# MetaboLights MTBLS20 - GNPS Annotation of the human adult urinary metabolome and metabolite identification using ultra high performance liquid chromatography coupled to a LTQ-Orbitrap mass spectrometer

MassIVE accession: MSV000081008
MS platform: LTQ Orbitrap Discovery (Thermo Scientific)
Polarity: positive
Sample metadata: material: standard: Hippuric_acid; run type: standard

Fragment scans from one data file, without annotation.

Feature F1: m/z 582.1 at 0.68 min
169.5 57
193.7 28
201.4 40
224.0 148
321.9 107
403.1 999

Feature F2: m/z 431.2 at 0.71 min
169.5 13
311.3 19
321.9 21
343.0 37
375.1 18
401.1 28
402.1 16
415.1 157
416.2 363
417.2 99
431.0 8
431.2 999
431.3 7

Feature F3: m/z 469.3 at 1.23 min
116.7 43
139.5 53
158.3 51
169.5 242
193.7 96
201.4 164
234.9 45
240.9 49
299.2 174
321.1 68
321.9 388
325.2 999
326.2 107
331.0 48
343.2 90
397.6 78
420.5 57
438.0 48
465.5 55
469.3 566

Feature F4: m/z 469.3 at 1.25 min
118.2 13
153.8 11
167.2 11
169.5 42
201.4 30
244.0 10
299.2 28
308.0 9
310.9 10
321.1 15
321.9 82
325.2 101
326.2 11
369.0 10
436.8 10
439.6 11
469.3 999

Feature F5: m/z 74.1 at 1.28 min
53.0 235
60.0 62
60.5 54
62.0 480
67.0 999
67.5 139
70.7 56
71.0 73
74.0 254

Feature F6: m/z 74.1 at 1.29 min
56.0 234
58.2 260
60.3 244
61.2 219
61.4 246
67.0 674
74.0 999
74.1 266

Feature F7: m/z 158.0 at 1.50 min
53.5 24
58.2 28
66.7 27
69.8 29
70.6 36
71.2 25
73.0 31
79.0 182
80.5 109
80.8 30
82.4 28
86.1 36
86.1 37
86.1 35
98.4 31
102.1 34
107.0 528
107.8 29
110.0 28
110.2 31
117.0 999
140.0 30
141.0 29

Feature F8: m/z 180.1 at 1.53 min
64.1 38
72.8 39
80.5 104
82.6 39
86.1 44
86.1 41
90.5 39
105.0 999
110.2 37
115.6 43
138.4 37
139.0 58
149.7 36
155.8 34
159.6 70
162.1 379
169.5 177

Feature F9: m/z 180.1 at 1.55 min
51.9 38
54.6 37
57.6 42
60.9 45
65.5 41
65.7 37
74.3 44
77.3 47
79.2 44
80.5 132
81.0 38
81.5 46
86.1 55
86.6 40
87.2 44
94.0 42
94.1 47
105.0 999
126.1 46
139.0 60
139.5 48
140.4 44
142.6 45
156.3 46
169.5 188
180.1 76

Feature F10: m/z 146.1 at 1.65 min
52.0 63
57.0 68
57.1 52
57.9 63
62.8 58
63.7 63
72.8 68
74.8 65
75.7 59
79.5 58
80.5 190
82.1 88
82.6 74
83.3 57
86.9 73
100.1 602
107.4 62
113.1 61
116.1 281
125.0 66
125.1 122
125.5 999
129.5 63
134.1 78
134.5 122

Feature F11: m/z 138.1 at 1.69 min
51.8 21
54.7 23
54.8 23
55.7 22
63.6 26
63.7 23
67.6 27
68.2 24
70.7 22
80.5 84
86.1 38
88.9 26
90.9 25
97.0 477
106.0 136
115.0 22
117.4 22
117.5 999
123.7 22
124.9 28
125.8 21
126.6 292
134.1 36

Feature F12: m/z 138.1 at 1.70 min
57.4 40
59.5 41
61.6 35
63.4 37
63.4 49
65.5 35
67.7 37
80.5 142
80.5 44
85.5 42
90.6 39
96.4 46
97.0 999
104.0 48
104.1 40
106.0 349
115.0 53
117.5 54
122.8 46
131.8 37
134.8 40

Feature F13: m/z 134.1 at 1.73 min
56.0 46
63.4 40
66.9 40
80.5 180
86.1 71
86.1 105
89.8 44
95.3 41
101.0 55
104.1 98
107.4 48
110.9 48
116.1 999
120.0 55
125.0 52
132.0 52

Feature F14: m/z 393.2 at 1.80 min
113.0 41
132.2 47
142.7 44
144.6 55
169.5 260
173.5 61
182.4 55
183.3 46
186.2 51
201.4 157
209.9 47
245.7 49
256.2 48
281.5 47
284.5 50
289.6 49
321.1 109
321.9 409
360.5 53
393.2 999

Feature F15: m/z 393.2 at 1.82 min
95.4 13
96.2 11
99.0 12
102.1 16
121.0 12
134.5 15
141.2 14
142.9 14
154.2 13
169.5 64
193.7 23
201.4 41
220.5 12
260.5 13
290.7 13
293.9 13
312.6 12
321.1 28
321.9 118
339.0 16
393.2 999
